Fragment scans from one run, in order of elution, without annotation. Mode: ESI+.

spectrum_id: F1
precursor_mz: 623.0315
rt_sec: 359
peaks:
  269.922: 4
  289.929: 6
  290.916: 5
  291.926: 4
  311.934: 4
  329.947: 5
  331.943: 12
  333.940: 4
  351.949: 9
  353.947: 4
  373.957: 4
  393.963: 21
  413.969: 14
  415.966: 12
  455.983: 18
  457.980: 7
  475.989: 22
  477.984: 37
  478.984: 5
  540.004: 100
  541.007: 11
  558.014: 31
  623.032: 88

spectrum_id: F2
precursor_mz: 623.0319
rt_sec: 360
peaks:
  269.921: 5
  289.928: 7
  329.948: 5
  331.944: 12
  351.950: 9
  353.947: 4
  391.966: 4
  393.962: 20
  413.970: 15
  415.965: 16
  455.982: 20
  457.979: 5
  475.990: 22
  477.985: 36
  540.003: 100
  541.005: 10
  558.014: 31
  559.017: 4
  623.031: 95

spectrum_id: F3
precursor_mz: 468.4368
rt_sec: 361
peaks:
  81.034: 3
  85.028: 4
  102.059: 9
  123.086: 5
  311.281: 60
  312.283: 13
  313.301: 3
  328.312: 11
  368.343: 100
  369.346: 29
  370.346: 3
  468.437: 46

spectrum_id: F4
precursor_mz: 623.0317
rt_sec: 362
peaks:
  269.922: 5
  289.929: 7
  290.913: 5
  291.926: 4
  311.937: 4
  331.941: 15
  333.937: 4
  351.951: 9
  353.945: 5
  373.955: 4
  393.964: 22
  395.959: 5
  413.970: 15
  415.966: 11
  455.982: 19
  457.978: 7
  475.989: 23
  477.985: 38
  478.980: 4
  540.003: 100
  541.004: 11
  558.014: 33
  623.032: 97

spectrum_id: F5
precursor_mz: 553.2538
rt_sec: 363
peaks:
  419.170: 8
  550.632: 16
  551.631: 11
  553.252: 100

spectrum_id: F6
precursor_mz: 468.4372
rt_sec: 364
peaks:
  102.056: 6
  311.283: 70
  312.286: 24
  328.312: 14
  368.343: 100
  369.346: 28
  370.354: 5
  468.436: 47

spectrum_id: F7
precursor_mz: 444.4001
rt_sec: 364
peaks:
  84.045: 4
  120.051: 3
  299.246: 7
  311.282: 100
  312.288: 18
  325.300: 11
  369.334: 3
  444.400: 5

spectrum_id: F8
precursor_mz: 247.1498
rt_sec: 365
peaks:
  70.027: 4
  83.023: 9
  98.027: 7
  120.049: 21
  124.057: 100
  148.060: 17
  149.060: 5
  154.046: 22
  165.090: 8

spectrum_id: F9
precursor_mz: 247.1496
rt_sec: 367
peaks:
  70.026: 4
  98.028: 6
  107.027: 9
  120.051: 22
  124.057: 100
  125.062: 8
  148.059: 28
  154.049: 13
  165.089: 8
  172.090: 7
  189.089: 7

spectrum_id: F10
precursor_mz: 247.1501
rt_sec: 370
peaks:
  103.020: 3
  107.029: 6
  120.048: 15
  124.058: 100
  148.060: 30
  154.048: 20
  165.087: 7

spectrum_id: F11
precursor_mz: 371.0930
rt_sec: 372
peaks:
  73.008: 29
  91.023: 9
  116.077: 8
  149.017: 10
  167.028: 7
  169.006: 7
  250.948: 7
  266.986: 23
  268.966: 31
  269.989: 5
  281.035: 9
  283.016: 8
  284.996: 100
  285.994: 17
  286.992: 18
  299.049: 20
  300.047: 9
  303.004: 9
  368.415: 6

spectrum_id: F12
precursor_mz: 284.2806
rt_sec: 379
peaks:
  88.040: 9
  102.058: 13
  116.079: 4
  172.149: 3
  282.202: 4
  284.281: 100

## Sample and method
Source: Staphylococcus sp.
Acquired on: impact HD
Medium: TSB
Material: culture extract of skin isolate
Setting: human skin isolate
Extract: SPE HLB, 100% MeOH elution
Data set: Human Skin Microbiome Isolates
Keywords: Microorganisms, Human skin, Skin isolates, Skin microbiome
